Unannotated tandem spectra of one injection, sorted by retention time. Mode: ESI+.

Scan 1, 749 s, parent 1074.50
strong (>30%): 1072.462 1071.977 1071.472 1063.597 1062.240 1061.913 1058.699 1058.500 1057.501 1056.919 1056.474 1055.486 1054.532 1052.952 1050.807 1047.324 1047.016 1045.430 1043.978 1009.079 1006.957 627.358 626.338 504.269 488.281 450.316

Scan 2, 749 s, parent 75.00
strong (>30%): 59.048
medium (5-30%): 69.044 56.049 53.036 53.001
weak (<5%): 73.065 72.078 72.044 70.063 65.037 61.040 53.999

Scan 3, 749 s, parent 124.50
strong (>30%): 118.086 59.049 58.065
medium (5-30%): 122.098 121.029 120.089 120.043 119.092 119.071 115.096 115.063 114.092 111.098 109.073 109.011 107.056 106.067 103.956 93.061 93.029 92.054 91.054 81.062 79.055 77.040 73.064 72.080 70.067 67.051 65.040 61.064 59.071 57.068 51.024
weak (<5%): 100.080 86.095

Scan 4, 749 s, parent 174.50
strong (>30%): 169.082 162.106 162.052 159.076 151.049 150.024 149.022 147.083 135.045 134.060 93.067
medium (5-30%): 172.104 171.146 170.095 167.139 163.038 158.101 156.076 156.034 155.087 153.070 143.080 136.080 135.102 133.062 121.027 115.057 109.064 105.070 105.036 84.960 81.070 79.054 73.067 69.069 59.049

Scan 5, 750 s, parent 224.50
strong (>30%): 220.180 214.179 205.158 161.131 149.022 95.085
medium (5-30%): 219.165 217.110 211.139 209.181 208.169 197.153 196.102 191.078 190.090 179.142 177.127 177.056 169.088 165.088 165.054 159.065 151.075 145.098 137.092 135.041 133.100 129.067 119.083 93.068 91.054 81.069 79.053 69.069 67.054 55.052

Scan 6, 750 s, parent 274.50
strong (>30%): 149.023
medium (5-30%): 255.116 205.088 150.026
weak (<5%): 270.141 269.128 257.158 255.167 253.138 251.119 237.143 233.082 229.122 227.121 222.121 219.170 211.171 209.121 201.046 197.078 183.126 183.032 161.095 151.074 145.102 131.081 121.102 121.029 57.070

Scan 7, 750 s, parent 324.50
strong (>30%): 315.136 314.149 296.141 269.128
medium (5-30%): 321.254 319.243 316.137 314.235 313.238 313.154 307.131 301.160 298.122 297.127 296.190 283.104 279.137 275.206 275.103 271.108 270.133 256.107 255.111 253.110 251.157 241.133 241.097 229.099 227.116 215.120 212.097 210.097 173.129 167.078 155.090 85.027

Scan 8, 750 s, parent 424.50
strong (>30%): 415.303 414.297 339.266 321.256
medium (5-30%): 416.307 412.284 340.270 337.250 322.261 252.158 243.208 239.179 238.143 227.177 225.163 215.178 213.163 211.147 201.163 199.147 189.162 187.147 185.131 177.126 175.146 173.131 161.131 159.115 158.080 149.131 147.115 145.100 135.115 133.099 121.099 76.038

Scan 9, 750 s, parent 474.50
strong (>30%): 472.302 432.308 415.304 414.298 412.283 339.266
medium (5-30%): 467.322 466.316 451.325 450.320 448.305 433.312 431.298 430.294 416.305 413.287 340.270 337.250 322.258 321.255 319.240 215.178 213.162 201.162 175.147 161.131 158.080
weak (<5%): 449.308 434.317 252.158 238.141 211.147 189.162 149.130 147.116 76.038

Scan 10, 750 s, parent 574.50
strong (>30%): 555.271 554.272 527.240 526.234 517.244 511.259 510.266 381.322 357.280
medium (5-30%): 570.259 569.289 569.220 568.230 565.278 563.353 563.272 562.333 559.446 559.144 558.250 557.356 557.237 556.258 555.046 553.242 552.282 542.220 528.226 504.233 470.274 468.227 414.302 384.315 358.289 325.214 197.084

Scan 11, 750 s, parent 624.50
strong (>30%): 610.180 450.323 433.314 432.310 417.332 414.299 399.323 381.315
medium (5-30%): 618.383 617.263 615.258 612.184 611.379 611.184 609.149 608.338 608.135 607.283 605.247 602.170 593.367 590.332 575.359 557.347 527.227 526.230 453.356 451.326 435.346 418.338 415.302 400.324 382.318 355.067 339.268 299.136

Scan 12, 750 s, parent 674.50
strong (>30%): 668.347 667.346 665.311 664.309 429.166 299.138
medium (5-30%): 670.359 669.354 666.310 663.279 660.316 652.359 651.366 650.246 649.254 647.242 631.247 630.225 629.223 587.223 530.214 529.209 526.238 512.198 511.203 491.312 488.275 475.341 443.145 430.172 429.097 414.302 333.131 315.096 300.144 214.182

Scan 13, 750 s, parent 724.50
strong (>30%): 721.216 720.229 719.228 703.199
medium (5-30%): 722.408 722.211 721.064 720.370 718.403 711.290 709.271 707.328 706.269 705.249 704.277 704.203 702.254 701.225 669.197 526.236 517.117 515.098 501.125 500.118 499.116 488.277 450.324 432.307 415.297 414.295 311.013 274.183 257.157 255.111 245.074 159.087

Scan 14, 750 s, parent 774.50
strong (>30%): 769.650 763.893 763.410 762.894 488.277 472.301 414.300 315.135 159.090 129.102 120.080
medium (5-30%): 770.407 769.437 768.426 767.442 767.175 764.446 764.324 762.414 762.153 760.209 759.194 758.225 743.398 724.406 683.854 627.326 526.223 504.278 490.278 489.288 415.305 197.131 86.095 70.063

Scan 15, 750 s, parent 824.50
strong (>30%): 488.280 359.219 159.089 129.100 120.079
medium (5-30%): 821.430 819.945 813.457 810.205 809.029 808.653 808.517 807.775 807.570 807.179 806.830 805.400 801.432 800.591 789.394 783.418 781.560 763.394 762.901 627.320 611.330 489.284 414.300 360.225 331.129 130.063 86.095 70.064

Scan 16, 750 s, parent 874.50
strong (>30%): 450.322 432.311 415.305 414.299
medium (5-30%): 451.325 433.316 339.266
weak (<5%): 855.609 854.637 853.299 763.403 488.275 416.307 321.256 159.090 129.101 120.080

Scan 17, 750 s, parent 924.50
strong (>30%): 901.638 900.636 899.635 489.281 488.276 414.299
medium (5-30%): 922.622 921.617 916.636 915.623 909.447 902.645 490.277 473.307 472.303 467.321 466.314 451.326 450.319 448.304 433.312 432.310 430.294 416.307 415.304 412.284
weak (<5%): 918.626 917.646 908.981 908.020 903.640 491.278 483.342 452.322 434.311

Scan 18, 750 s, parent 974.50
strong (>30%): 526.236 505.273 504.268
medium (5-30%): 972.782 972.110 972.001 971.842 971.571 970.600 970.263 969.559 969.189 960.575 959.571 957.494 955.570 954.601 953.586 940.354 939.699 939.551 542.226 528.229 527.235 510.259 506.271 488.277
weak (<5%): 971.267 971.081 970.758 967.251 961.586 942.424 938.552 899.635 511.268

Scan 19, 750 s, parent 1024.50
strong (>30%): 1014.507 1013.502 1011.163 1009.528 1008.531 1008.221 1007.996 1007.729 1007.551 1006.850 1006.710 1006.589 1005.224 1003.750
medium (5-30%): 1022.534 1019.558 1018.530 1015.493 1012.508 1011.937 1011.036 1010.726 1010.563 1010.000 1008.745 1007.206 1006.309 1006.154 1005.797 1005.562 1005.382 1005.037 1004.757 1003.522 1002.487 488.275

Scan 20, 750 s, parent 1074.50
strong (>30%): 1072.475 1071.449 1058.483 1057.488 1056.517 1056.019 1055.508 1053.682 1052.627 1052.360 1047.309 1046.902 1044.826 1044.092 1043.667 1033.169 998.514 626.368 450.326

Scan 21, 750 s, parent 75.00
strong (>30%): 59.048
medium (5-30%): 70.065 69.042 67.054 65.039 61.031 60.045 56.049 53.036 53.001
weak (<5%): 60.081 54.007 51.025

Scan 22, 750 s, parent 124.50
strong (>30%): 121.096 118.086 77.040 73.064 59.050 58.065
medium (5-30%): 122.101 121.030 120.081 119.089 115.053 114.093 108.081 107.063 103.052 100.115 96.088 93.063 92.053 91.053 81.070 79.052 73.088 72.083 71.927 70.062 67.049 66.044 65.038 62.930 61.026 59.076
weak (<5%): 117.059 112.895 109.007 107.079

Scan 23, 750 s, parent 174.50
strong (>30%): 171.144 170.093 163.036 162.114 162.052 161.128 158.151 157.083 156.092 152.058 150.052 149.109 149.022 141.066 135.043 134.056 133.098 133.063 130.026 128.060 121.026 120.074 119.083 107.083 105.066 93.067 91.053 85.066 84.956 81.069 79.053 77.038 73.064 59.049 55.054
medium (5-30%): 145.066

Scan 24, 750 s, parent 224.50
strong (>30%): 217.101 214.183 205.159 197.153 195.132 179.140 177.124 177.055 159.065 149.022 95.084
medium (5-30%): 220.179 219.171 213.142 208.164 203.136 193.091 173.076 171.092 167.105 165.063 163.072 161.131 157.080 145.099 141.001 131.084 111.078 109.097 93.069 91.051 81.069 79.052 67.052 57.068 55.053

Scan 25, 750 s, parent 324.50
strong (>30%): 315.137 314.153 296.145 269.130
medium (5-30%): 321.263 320.291 319.242 317.137 316.259 316.141 314.238 313.164 307.126 301.125 299.141 298.130 297.130 287.144 283.104 281.107 275.105 273.124 271.112 255.117 229.097 227.119 225.109 215.124 215.108 212.101 210.100 197.074 171.098 169.098 133.099 117.069

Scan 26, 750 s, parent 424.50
strong (>30%): 415.303 414.297 339.266 321.256
medium (5-30%): 416.306 413.288 412.283 340.270 337.249 322.259 304.189 252.159 243.208 239.177 238.142 227.178 225.162 215.177 213.161 211.147 201.162 199.147 189.162 187.147 185.131 177.126 175.146 173.131 161.131 159.115 158.080 149.130 147.115 135.115 133.099 76.038

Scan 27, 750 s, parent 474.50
strong (>30%): 472.301 432.309 430.293 415.303 414.298 412.283 339.266
medium (5-30%): 467.319 466.314 451.321 450.319 448.305 433.313 431.299 416.305 413.285 340.271 338.253 337.251 322.261 321.256 319.242 215.178 213.163 211.147 201.163 189.163 175.146 161.131 158.080 76.038
weak (<5%): 238.143 227.177 199.146 149.131 147.116

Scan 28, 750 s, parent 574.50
strong (>30%): 559.288 557.355 557.239 556.273 555.276 554.274 553.273 527.243 526.228 517.236 510.255 357.274
medium (5-30%): 572.231 570.237 569.233 568.218 565.289 562.253 560.281 559.205 558.262 552.312 551.321 543.346 488.276 454.296 414.293 396.044 381.313 373.217 325.219 209.116

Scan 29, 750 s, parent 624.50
strong (>30%): 610.184 453.356 450.322 432.311 417.334 414.298 399.324 381.313
medium (5-30%): 619.367 618.388 612.192 611.381 611.194 609.340 608.345 608.135 605.216 602.208 593.372 591.338 576.360 575.359 557.350 527.241 526.231 472.310 454.360 451.326 433.310 418.341 415.302 400.326 382.320 363.306 355.072 339.271

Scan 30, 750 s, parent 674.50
strong (>30%): 668.347 667.343 664.307 299.137
medium (5-30%): 670.342 669.341 666.311 665.307 665.249 663.247 657.232 653.358 652.358 651.360 649.234 647.235 629.224 547.213 529.206 526.231 511.192 491.308 489.278 488.276 475.333 430.167 429.163 414.304 315.096 300.139
weak (<5%): 631.237 587.208 492.321 476.341 443.144 333.140

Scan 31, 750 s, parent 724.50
strong (>30%): 722.215 721.213 720.238 719.233 703.212
medium (5-30%): 720.435 717.274 716.406 714.451 714.224 711.357 709.369 707.308 706.333 706.237 705.402 705.271 704.429 704.267 704.207 702.319 702.247 701.365 701.211 670.192 517.119 515.106 501.116 499.113 488.286 432.312 414.301 311.020 255.111 159.093 120.079

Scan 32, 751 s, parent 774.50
strong (>30%): 765.404 765.222 764.430 763.401 763.138 762.890 761.217 757.352 755.378 753.400 752.402 715.404 683.863 489.277 488.275 472.301 414.301 315.138 159.088 130.064 129.102 120.080 86.095 70.064
medium (5-30%): 772.390 767.572 766.390 742.425 660.341 526.231 345.142 136.074

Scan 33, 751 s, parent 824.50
strong (>30%): 813.420 812.470 809.483 805.542 784.429 783.443 763.399 762.896 683.869 627.334 488.278 359.217 159.091 130.059 129.101 120.079 86.095 70.063
medium (5-30%): 821.413 818.806 814.444 812.759 808.538 807.980 807.454 806.805 805.783 804.935 804.403 797.417 794.407 768.407 763.897 704.374 684.366 526.247

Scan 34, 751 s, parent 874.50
strong (>30%): 450.319 432.307 415.302 414.295
medium (5-30%): 855.556 451.323 433.312 339.265
weak (<5%): 864.482 863.976 859.449 859.128 857.503 856.878 856.277 855.904 855.442 855.027 854.627 854.397 854.308 854.231 853.445 853.071 763.398 321.254 159.089 129.100 120.079 86.095

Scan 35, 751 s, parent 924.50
strong (>30%): 900.638 489.281 488.277
medium (5-30%): 922.623 921.619 916.639 915.631 910.790 909.314 902.641 901.644 899.637 490.278 473.307 472.302 467.317 466.315 451.325 450.319 433.313 432.309 430.293 416.307 415.303 414.299 412.283
weak (<5%): 917.370 912.167 912.022 910.652 909.458 908.068 491.280 483.339 448.305 434.317

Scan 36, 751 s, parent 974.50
strong (>30%): 972.027 505.276 504.271
medium (5-30%): 972.936 972.683 972.495 972.222 971.852 971.531 971.395 970.588 970.449 969.883 969.559 969.327 969.120 968.617 968.312 968.065 961.562 959.574 955.589 954.598 953.594 942.366 940.879 939.707 938.450 936.623 542.226 528.226 527.240 526.236 510.260 506.273 488.281

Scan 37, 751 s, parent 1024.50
strong (>30%): 1015.492 1014.524 1013.514 1011.199 1010.980 1010.552 1009.715 1009.628 1009.513 1009.345 1008.742 1008.418 1008.268 1008.162 1008.094 1006.906 1006.801 1006.721 1006.553 1006.317 1005.276 1005.158 1005.061 1003.844
medium (5-30%): 1016.504 1013.998 1011.631 1008.934 1008.521 1007.900 1007.056 1006.135 1005.545 1005.430 1002.523 488.277

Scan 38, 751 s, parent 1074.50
strong (>30%): 1072.497 1071.485 1061.602 1059.191 1056.947 1056.524 1055.490 1053.475 1053.189 1051.469 1050.835 1049.895 1047.173 1045.520 1044.128 1043.954 1042.473 1042.360 488.282 450.321

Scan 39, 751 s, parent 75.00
strong (>30%): 59.048
medium (5-30%): 70.062 69.042 61.031 60.049 56.046 53.036 53.001 51.020
weak (<5%): 72.040 67.056 65.036 60.078 58.062

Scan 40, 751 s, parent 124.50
strong (>30%): 118.084 59.047 58.063
medium (5-30%): 122.098 122.062 121.028 115.050 114.087 114.063 110.057 109.066 109.009 108.077 107.079 106.067 105.067 103.055 100.072 96.079 93.054 92.055 91.053 89.052 79.050 77.036 73.062 72.938 72.077 71.045 69.036 67.041 65.037 60.047 59.071 55.054 53.002

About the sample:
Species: Homo sapiens
Instrument: TripleTOF 5600+
This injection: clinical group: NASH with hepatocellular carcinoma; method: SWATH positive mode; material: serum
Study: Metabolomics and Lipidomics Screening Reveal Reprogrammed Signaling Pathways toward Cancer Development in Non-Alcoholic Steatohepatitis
